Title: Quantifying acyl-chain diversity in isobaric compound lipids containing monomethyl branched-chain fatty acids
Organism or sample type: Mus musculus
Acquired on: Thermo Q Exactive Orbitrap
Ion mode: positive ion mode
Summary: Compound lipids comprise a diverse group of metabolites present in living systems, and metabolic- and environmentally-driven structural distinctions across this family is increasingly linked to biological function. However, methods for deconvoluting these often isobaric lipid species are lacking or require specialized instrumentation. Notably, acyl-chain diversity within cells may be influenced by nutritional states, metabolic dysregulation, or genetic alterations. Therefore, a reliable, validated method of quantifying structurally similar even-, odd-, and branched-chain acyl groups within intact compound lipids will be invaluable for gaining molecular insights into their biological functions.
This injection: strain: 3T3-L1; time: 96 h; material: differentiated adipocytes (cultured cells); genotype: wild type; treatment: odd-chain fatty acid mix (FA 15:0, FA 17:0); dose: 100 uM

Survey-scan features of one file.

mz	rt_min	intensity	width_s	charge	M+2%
643.4906	20.97	1.5e6	6	1	10
776.6158	20.97	1.4e6	10	1	-
617.4751	20.97	1.1e6	7	1	-
680.5823	20.97	4.5e5	7	1	-
654.5667	20.97	3.6e5	8	-	-
659.4644	20.97	2.8e5	7	1	-
760.6207	21.00	1.1e6	9	1	14
652.6713	21.00	5.9e5	9	1	-
551.5509	21.01	9.5e5	8	1	-
720.5537	21.01	9.0e5	7	1	12
641.5122	21.01	3.8e5	15	-	-
548.5401	21.03	2.1e6	5	1	8
566.5506	21.03	1.3e6	6	1	9
724.6085	21.03	8.3e5	11	1	16
790.5324	21.03	7.3e5	9	1	-
588.5324	21.03	6.4e5	6	1	-
807.6353	21.04	1.5e6	7	1	13
605.5504	21.04	1.0e6	7	1	14
796.6211	21.04	6.9e5	5	1	-
784.5847	21.04	6.7e5	7	1	-
636.5562	21.04	5.8e5	9	1	-
1492.1329	21.04	5.1e5	5	1	41
826.6320	21.04	4.4e5	5	1	-
750.6238	21.04	4.3e5	10	1	-
847.6896	21.04	4.0e5	6	1	-
1514.1147	21.04	3.8e5	5	1	46
1443.4035	21.06	5.1e5	5	1	98
1442.4022	21.06	3.5e5	5	-	-
754.5744	21.07	3.1e6	8	1	-
780.5901	21.07	9.9e5	8	1	-
612.5923	21.09	1.6e6	6	1	10
778.6174	21.09	1.1e6	7	1	-
776.5578	21.09	6.4e5	8	1	-
756.6346	21.09	6.2e5	7	1	15
690.5423	21.09	3.4e5	6	1	-
830.6485	21.13	8.3e5	7	1	14
738.5409	21.13	8.0e5	7	1	-
664.5511	21.13	3.8e5	9	-	-
808.6682	21.13	3.2e5	7	1	24
435.3215	21.14	6.9e5	157	-	-
660.5557	21.14	6.6e5	6	1	-
665.5106	21.14	4.4e5	6	1	-
828.6479	21.14	3.7e5	14	1	-
430.2432	21.14	3.4e5	123	-	-
776.6160	21.16	1.4e6	7	1	-
803.5432	21.16	9.2e5	40	-	-
574.5560	21.16	3.6e5	6	1	-
798.5982	21.16	2.8e5	10	-	-
840.6476	21.17	6.0e5	8	1	16
821.6510	21.18	1.3e6	6	1	14
824.6142	21.18	8.3e5	9	1	-
798.6372	21.18	3.5e5	10	-	-
577.4802	21.21	2.0e6	7	1	8
832.2405	21.21	1.1e6	6	1	70
537.4877	21.21	8.0e5	6	1	-
772.6214	21.21	7.2e5	9	1	-
718.5699	21.21	4.5e5	15	1	-
605.5843	21.21	4.2e5	6	1	-
653.5137	21.23	1.3e6	6	1	12
299.2577	21.23	8.9e5	6	1	-
572.5245	21.23	7.2e5	6	1	8
629.5114	21.24	2.1e6	6	1	7
563.5032	21.24	2.0e6	6	1	9
648.5562	21.24	1.6e6	7	1	16
780.5902	21.24	1.0e6	6	1	-
313.2733	21.24	9.3e5	6	1	-
381.2995	21.24	9.2e5	6	1	-
339.2889	21.24	8.5e5	5	1	-
736.6445	21.24	7.8e5	6	1	-
619.4697	21.24	6.3e5	7	1	9
589.5189	21.24	5.6e5	6	1	-
581.5137	21.24	4.5e5	6	1	-
624.5561	21.25	2.5e6	6	1	14
708.6135	21.25	1.6e6	6	1	-
694.5979	21.25	1.5e6	6	1	-
722.6292	21.25	1.1e6	6	1	10
325.2733	21.25	9.6e5	5	1	-
673.4802	21.25	8.7e5	8	1	18
327.2890	21.25	5.2e5	7	1	-
782.6498	21.25	3.5e5	8	1	-
547.4721	21.25	3.2e5	6	-	-
784.5848	21.25	2.8e5	9	1	-
311.2577	21.27	4.2e5	6	1	-
776.5563	21.28	1.4e6	6	1	-
798.5391	21.28	4.0e5	6	1	-
773.6533	21.30	1.2e6	8	1	-
712.6083	21.30	7.3e5	10	1	-
748.6208	21.30	6.3e5	7	1	-
795.6357	21.30	3.4e5	6	1	-
743.5792	21.33	1.2e6	11	1	-
774.6351	21.34	5.0e5	14	-	-
605.4751	21.34	5.0e5	5	1	-
649.5168	21.34	3.4e5	9	1	-
770.5996	21.34	3.0e5	13	1	-
600.5196	21.36	2.6e6	7	1	9
738.6239	21.36	2.2e6	11	1	16
682.5960	21.36	1.1e6	13	1	14
818.6483	21.36	7.4e5	8	1	16
822.7533	21.36	6.0e5	3	1	-
710.6286	21.36	5.8e5	8	1	18
696.6126	21.36	5.7e5	14	1	-
796.6663	21.36	5.1e5	6	1	20
761.5884	21.36	4.8e5	10	-	-
848.7696	21.36	4.3e5	6	-	-
850.7849	21.36	3.9e5	5	1	-
820.7381	21.36	3.6e5	6	1	-
465.3577	21.36	3.5e5	10	1	-
732.5527	21.36	2.9e5	8	-	-
668.5823	21.37	1.1e6	8	1	10
798.6004	21.37	1.1e6	6	1	13
678.5664	21.37	9.1e5	13	1	-
764.6396	21.37	8.6e5	11	1	-
353.2681	21.37	6.0e5	6	1	-
647.4649	21.37	5.8e5	8	1	15
355.2836	21.37	4.5e5	6	1	-
1287.8281	21.37	4.0e5	7	1	36
549.4877	21.37	3.3e5	7	1	-
778.6554	21.37	3.3e5	8	1	-
820.5823	21.37	2.9e5	5	1	-
624.6404	21.38	2.6e6	6	1	9
1152.1080	21.38	1.3e6	6	1	36
310.3099	21.38	1.2e6	6	1	-
766.6557	21.38	5.4e5	11	1	-
1265.8460	21.38	4.6e5	8	1	33
994.7165	21.38	4.2e5	6	1	23
972.7347	21.38	4.1e5	6	1	32
775.6397	21.38	3.1e5	12	-	-
282.2786	21.40	1.4e6	7	1	-
609.6041	21.40	9.5e5	7	-	-
760.5847	21.40	7.9e5	10	-	-
603.5226	21.40	4.3e5	7	1	-
662.5718	21.40	4.2e5	8	1	19
281.2946	21.40	4.0e5	6	1	-
686.5712	21.40	3.9e5	5	1	-
623.6192	21.40	3.4e5	8	-	-
309.3259	21.40	3.3e5	7	1	-
824.6527	21.40	3.2e5	7	1	-
794.6859	21.40	2.8e5	10	-	-
768.5898	21.41	9.9e5	6	1	-
641.5118	21.41	3.2e5	8	1	-
821.6506	21.43	8.7e5	7	1	17
636.5561	21.43	4.2e5	8	1	-
704.5577	21.43	3.3e5	7	1	-
730.5743	21.44	2.8e6	9	1	-
752.5564	21.44	9.3e5	8	1	-
632.5974	21.44	3.4e5	6	1	-
614.5874	21.44	3.0e5	7	1	-
774.5382	21.44	2.8e5	6	1	-
414.2692	21.46	2.7e6	139	-	-
816.6477	21.46	1.4e6	12	1	-
792.6330	21.46	6.2e5	7	1	25
770.6500	21.46	3.6e5	7	1	-
480.5136	21.49	5.9e5	6	1	-
804.5472	21.49	4.9e5	18	1	-
968.7014	21.49	3.0e5	6	1	-
946.7193	21.49	3.0e5	5	1	-
429.2399	21.50	1.3e6	126	-	-
790.6313	21.50	9.3e5	5	1	-
756.5894	21.50	6.1e5	14	-	-
842.6629	21.50	4.9e5	9	1	19
903.6544	21.51	3.7e5	6	1	-
851.6387	21.51	3.5e5	5	1	25
822.7537	21.51	3.2e5	4	-	-
893.6251	21.51	3.1e5	7	1	46
391.2573	21.54	2.9e5	162	1	-
756.6343	21.54	2.8e5	7	1	-
906.2595	21.56	7.0e5	6	1	77
796.6655	21.57	4.0e5	8	1	24
666.5987	21.57	3.1e5	6	1	-
577.5189	21.59	3.1e6	7	1	8
551.5033	21.59	2.3e6	7	1	7
603.5347	21.59	1.1e6	6	1	10
633.4855	21.59	8.1e5	7	1	11
595.5295	21.59	8.0e5	6	1	-
629.5502	21.59	5.6e5	6	1	-
732.5851	21.59	4.3e5	17	1	-
607.4695	21.59	3.8e5	6	1	-
1186.0191	21.59	3.6e5	5	1	33
621.5452	21.59	3.2e5	6	1	-
804.5877	21.59	2.8e5	7	1	-
586.5404	21.60	2.2e6	6	1	-
694.5980	21.60	2.1e6	9	1	-
671.5218	21.60	2.1e6	10	1	10
782.6057	21.60	1.2e6	6	1	17
341.3046	21.60	1.0e6	7	1	-
760.5850	21.60	6.8e5	3	-	-
690.6026	21.60	6.2e5	5	1	-
645.5433	21.60	5.9e5	6	1	-
822.7536	21.60	5.8e5	4	1	-
820.7380	21.60	5.2e5	7	-	-
848.7695	21.60	5.0e5	6	-	-
850.7844	21.60	4.8e5	3	-	-
774.6003	21.60	4.3e5	11	1	-
808.6215	21.60	4.2e5	7	-	-
746.5676	21.60	4.1e5	3	-	-
381.2995	21.60	3.6e5	7	1	-
732.5524	21.60	3.6e5	4	-	-
683.4988	21.60	3.5e5	6	1	68
723.6328	21.60	2.9e5	11	-	-
688.5872	21.62	5.0e5	6	1	-
687.4959	21.62	3.7e5	10	1	-
809.6513	21.63	2.5e6	6	1	10
726.6238	21.63	1.0e6	9	1	12
311.2577	21.63	4.3e5	7	-	-
757.5944	21.65	5.7e5	12	1	-
768.6344	21.65	3.4e5	8	1	-
753.6427	21.66	5.3e5	11	1	-
810.6828	21.67	1.9e6	6	1	18
792.6710	21.67	1.1e6	6	1	-
668.5809	21.69	3.1e6	11	1	12
696.6129	21.69	1.0e6	13	1	24
752.6394	21.70	1.1e6	11	-	-
531.4407	21.70	7.1e5	8	1	9
724.6443	21.70	5.7e5	12	1	-
661.4803	21.70	5.6e5	12	1	11
367.2838	21.70	3.8e5	6	1	-
711.6327	21.70	3.6e5	12	-	-
602.5873	21.70	3.1e5	6	1	-
780.6714	21.70	2.8e5	16	1	-
619.4908	21.72	6.2e5	7	1	-
680.7023	21.75	5.9e5	7	1	-
692.5822	21.75	4.6e5	14	1	-
835.6664	21.76	1.9e6	6	1	22
579.5822	21.76	8.8e5	7	1	9
576.5713	21.76	7.4e5	6	1	-
778.6552	21.76	3.1e5	18	-	-
784.6660	21.78	2.4e6	6	1	13
766.6553	21.78	1.5e6	6	1	-
650.5715	21.78	6.8e5	6	1	-
655.5274	21.78	5.6e5	6	1	-
594.5817	21.78	5.3e5	6	1	-
744.5898	21.78	4.3e5	10	-	-
604.6028	21.78	3.0e5	6	1	-
628.6026	21.79	3.0e6	6	1	12
646.6132	21.79	2.7e6	6	1	12
668.5964	21.81	1.4e6	6	1	-
827.7029	21.82	4.5e5	8	1	16
591.6549	21.83	3.0e5	6	1	-
760.5844	21.83	4.4e5	2	-	-
494.5293	21.85	6.6e5	6	1	-
640.6235	21.85	5.4e5	6	1	11
980.2786	21.86	7.8e5	5	1	91
602.5869	21.89	1.6e6	5	1	10
620.5975	21.89	1.2e6	5	1	-
642.5802	21.89	7.3e5	5	1	10
789.6841	21.89	4.1e5	7	1	15
832.6641	21.90	1.0e6	7	1	23
810.6815	21.90	6.9e5	7	1	21
664.5874	21.90	3.7e5	7	-	-
669.5431	21.90	2.8e5	6	1	-
565.5191	21.92	5.2e5	6	1	-
605.5114	21.93	8.4e5	6	1	13
764.6758	21.93	7.0e5	8	1	-
339.2889	21.93	3.8e5	7	1	-
708.6138	21.95	3.0e6	7	1	-
626.5717	21.95	1.9e6	7	1	-
631.5271	21.95	1.6e6	7	1	11
736.6444	21.95	1.1e6	8	1	-
722.6293	21.95	1.1e6	28	1	-
750.6599	21.95	8.0e5	10	1	-
591.5347	21.95	7.2e5	6	1	-
701.5119	21.95	6.9e5	7	1	19
467.3725	21.95	6.1e5	9	1	-
327.2890	21.95	5.4e5	5	1	-
707.5997	21.95	5.3e5	17	-	-
600.5556	21.95	4.8e5	6	1	-
409.3309	21.95	4.2e5	6	1	-
724.6444	21.96	2.5e6	6	1	11
740.6392	21.96	2.1e6	8	1	11
738.6600	21.96	1.9e6	7	1	8
381.2995	21.96	1.8e6	6	1	-
675.4957	21.96	1.8e6	7	1	14
823.6662	21.96	1.2e6	7	1	10
549.4877	21.96	1.2e6	5	1	-
383.3153	21.96	1.1e6	6	1	-
745.5944	21.96	1.1e6	9	1	12
792.6710	21.96	5.3e5	12	1	-
768.6684	21.96	4.4e5	10	1	-
1049.7994	21.96	3.5e5	7	1	27
846.6779	21.96	3.1e5	6	1	-
766.6549	22.01	1.4e6	11	1	-
771.6103	22.01	6.5e5	10	1	23
794.6865	22.01	3.3e5	15	1	-
616.6029	22.02	9.5e5	6	1	-
634.6129	22.02	7.2e5	6	1	15
706.5979	22.05	8.2e5	19	-	-
784.6210	22.05	7.1e5	10	1	-
780.5881	22.05	4.8e5	8	1	-
758.6055	22.06	1.6e6	7	1	17
633.5064	22.06	1.2e6	12	1	12
355.2836	22.06	6.0e5	8	1	-
820.6638	22.09	2.9e6	6	1	21
664.5873	22.09	1.8e6	6	1	11
669.5426	22.09	1.3e6	6	1	-
780.6706	22.09	1.3e6	6	1	20
974.7505	22.09	4.7e5	5	1	22
1208.1714	22.09	4.4e5	5	1	32
996.7323	22.09	3.6e5	6	1	-
638.6561	22.11	3.0e6	5	1	10
652.6716	22.11	2.8e6	3	1	13
537.5357	22.11	2.7e6	3	-	-
788.6159	22.11	2.3e6	3	1	-
615.5796	22.11	2.3e6	7	1	10
750.5587	22.11	2.1e6	3	1	31
798.6815	22.11	2.1e6	6	1	16
746.5686	22.11	1.8e6	3	-	-
732.5535	22.11	1.5e6	7	-	-
310.3100	22.11	9.7e5	5	1	-
640.5512	22.11	9.5e5	5	-	-
624.6404	22.11	9.1e5	3	1	-
549.4885	22.11	6.6e5	3	-	-
827.7058	22.11	6.6e5	5	1	-
666.5667	22.11	6.6e5	7	1	-
341.3046	22.11	5.8e5	6	1	-
577.5192	22.11	4.6e5	3	-	-
590.4258	22.11	4.3e5	200	1	-
546.3998	22.11	4.2e5	69	-	-
637.6347	22.11	3.9e5	5	-	-
736.5435	22.11	3.8e5	4	-	-
313.2734	22.11	3.4e5	3	-	-
551.5035	22.11	3.4e5	7	-	-
502.3734	22.11	3.4e5	57	1	-
825.6941	22.11	3.2e5	7	-	-
782.6027	22.11	2.9e5	3	-	-
618.6169	22.11	2.9e5	7	1	-
1055.2981	22.14	1.9e6	5	1	56
1054.2974	22.14	1.8e6	5	-	-
590.5872	22.14	4.7e5	7	1	-
608.5974	22.14	3.8e5	7	1	-
860.7337	22.15	3.1e5	8	1	-
547.4720	22.17	5.5e5	14	-	-
415.2722	22.17	4.0e5	133	-	-
808.7022	22.17	3.8e5	28	1	-
469.3285	22.17	3.2e5	123	-	-
508.5451	22.18	4.9e5	7	1	-
721.6168	22.18	4.0e5	17	-	-
810.6382	22.20	2.9e5	7	1	-
720.6135	22.22	7.6e5	18	-	-
616.6028	22.23	1.4e6	7	1	12
634.6132	22.23	1.2e6	6	1	12
656.5961	22.23	6.9e5	5	1	-
699.5531	22.26	1.1e6	17	1	11
341.3046	22.26	6.3e5	7	1	-
605.5504	22.26	5.0e5	6	1	-
844.6781	22.26	4.9e5	7	1	27
837.6822	22.28	2.6e6	6	1	14
619.5271	22.28	1.7e6	6	1	8
640.5874	22.28	1.7e6	6	1	-
645.5428	22.28	1.5e6	6	1	8
579.5345	22.28	1.3e6	6	1	9
614.5716	22.28	7.6e5	6	-	-
689.5113	22.28	7.3e5	8	1	14
754.6549	22.28	4.9e5	10	1	17
339.2890	22.28	4.1e5	7	1	-
563.5033	22.28	3.5e5	6	1	-
395.3148	22.28	3.5e5	10	1	-
313.2733	22.28	3.1e5	8	1	-
647.5221	22.29	1.2e6	9	1	9
383.3153	22.29	4.2e5	5	1	-
834.7180	22.31	4.1e5	8	1	-
735.7335	22.32	2.8e5	6	1	-
736.6442	22.34	1.6e6	13	1	-
670.6111	22.34	1.3e6	4	1	12
713.5687	22.35	2.0e6	12	1	14
841.6878	22.35	5.2e5	18	1	-
369.2995	22.35	3.4e5	10	-	-
729.5426	22.35	3.3e5	12	1	-
780.6702	22.36	8.0e5	7	1	-
836.7330	22.36	6.2e5	10	1	-
785.6247	22.36	3.1e5	7	1	-
806.6866	22.36	2.9e5	8	1	-
1128.3162	22.38	2.5e6	5	1	106
632.6308	22.38	4.7e5	10	1	13
822.7180	22.38	3.8e5	14	1	-
1155.3268	22.38	3.2e5	6	1	99
812.6972	22.39	3.0e6	6	1	16
794.6864	22.39	1.7e6	6	1	17
990.2835	22.41	3.6e5	6	2	-
810.7174	22.42	5.0e5	10	1	-
622.6131	22.44	2.3e6	6	1	9
815.6704	22.44	3.0e5	5	1	25
848.7338	22.44	2.9e5	24	1	-
604.6026	22.45	2.9e6	6	1	11
739.5846	22.45	1.1e6	6	1	14
644.5955	22.45	1.1e6	7	1	11
603.5483	22.45	5.3e5	6	1	-
552.5713	22.45	4.3e5	6	1	-
855.7040	22.45	3.4e5	18	1	-
762.6607	22.47	5.8e5	9	1	-
829.6876	22.47	3.7e5	9	1	25
411.3465	22.47	3.2e5	5	1	-
727.5655	22.50	2.1e6	6	1	13
744.5921	22.50	1.2e6	6	1	15
772.6219	22.50	4.2e5	6	1	-
749.5477	22.51	6.2e5	6	-	-
1026.7934	22.55	3.0e5	4	2	-
648.6288	22.57	3.0e6	6	1	14
670.6115	22.57	1.6e6	4	1	13
624.6287	22.58	2.5e6	7	1	10
409.3307	22.58	7.0e5	7	1	-
